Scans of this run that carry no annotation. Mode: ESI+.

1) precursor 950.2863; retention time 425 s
73.0481	250
148.0621	183
221.0846	225
281.0500	295
329.3704	220
341.0198	247
355.0715	840
371.1006	788
372.0994	193
429.0879	999
445.1187	696
446.1247	156
447.1172	153
533.0941	162

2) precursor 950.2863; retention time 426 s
281.0564	294
297.0832	77
341.0149	57
355.0724	86
371.1017	932
429.0887	148
445.1168	410
447.0984	92
503.1030	85
563.0692	195
698.0886	109
842.1617	58
845.2270	67
950.2843	999

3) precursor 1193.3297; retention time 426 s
281.0507	170
296.1023	223
341.0162	281
356.0694	330
357.0735	145
371.1014	142
429.0909	226
430.0846	394
446.1156	305
655.1365	251
729.1619	147
1115.2826	141
1116.2743	113
1193.3258	999

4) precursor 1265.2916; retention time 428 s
76.0743	314
222.0822	562
223.0592	519
355.0693	999
357.0639	472
371.0925	666
372.0991	378
372.1217	370
429.0877	722
490.0618	289
564.0786	353
580.1014	341
654.1120	308
729.1422	342

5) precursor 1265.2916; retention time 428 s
223.0746	649
281.0495	585
324.9919	152
355.0677	427
356.0678	359
371.0988	648
372.0953	150
416.1089	236
429.0872	999
503.0940	367
524.1318	132
566.0623	162
654.1244	140
741.1865	202

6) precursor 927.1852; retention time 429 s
207.0332	145
927.1830	999

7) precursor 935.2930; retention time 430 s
267.2108	472
400.9877	337
415.0359	297
418.0303	413
432.0839	667
506.0964	531
577.1240	284
611.4671	290
621.4835	286
627.0429	286
641.0880	344
859.2075	203
900.7033	215
935.2841	999

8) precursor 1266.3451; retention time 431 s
221.0815	406
281.0459	254
282.0510	286
355.0705	630
371.0996	999
373.0973	408
429.0911	310
430.0930	523
431.0881	463
445.1208	293
446.1194	282
447.1180	338
504.1133	173
674.9498	331

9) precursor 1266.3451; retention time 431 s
125.0574	147
223.0621	136
283.0473	172
355.0703	999
356.0706	159
357.0663	238
372.0980	366
373.0998	403
445.1187	134
446.1241	202
447.1221	138
504.1089	250
803.1827	179
1189.3020	148

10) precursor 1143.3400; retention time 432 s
90.0917	181
160.0831	92
221.0842	140
281.0504	494
341.0176	237
355.0689	303
371.1015	999
429.0931	132
432.0880	153
445.1191	424
446.0445	240
519.1339	150
1113.5250	131
1143.3480	345

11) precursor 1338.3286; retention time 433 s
222.0841	143
223.0635	470
281.0529	599
282.0533	442
341.0187	149
355.0682	369
371.0980	999
400.9837	182
429.0911	637
431.0885	140
445.1187	630
446.1135	461
519.1418	206
1166.4028	166

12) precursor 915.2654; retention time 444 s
73.0468	127
281.0496	340
297.0812	122
339.0290	84
341.0172	167
342.0206	116
355.0708	999
356.0729	102
359.2597	78
371.1007	428
372.1014	92
429.0897	531
445.1212	197
615.4946	81

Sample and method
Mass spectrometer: 6560 Q-TOF LC/MS
Study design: Untargeted LC-HRMS lipidomics platform applied to zebrafish liver tissue.
This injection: run type: pooled QC
Study: Lipidomics of zebrafish liver tissues
Tags: lipidomics
Repository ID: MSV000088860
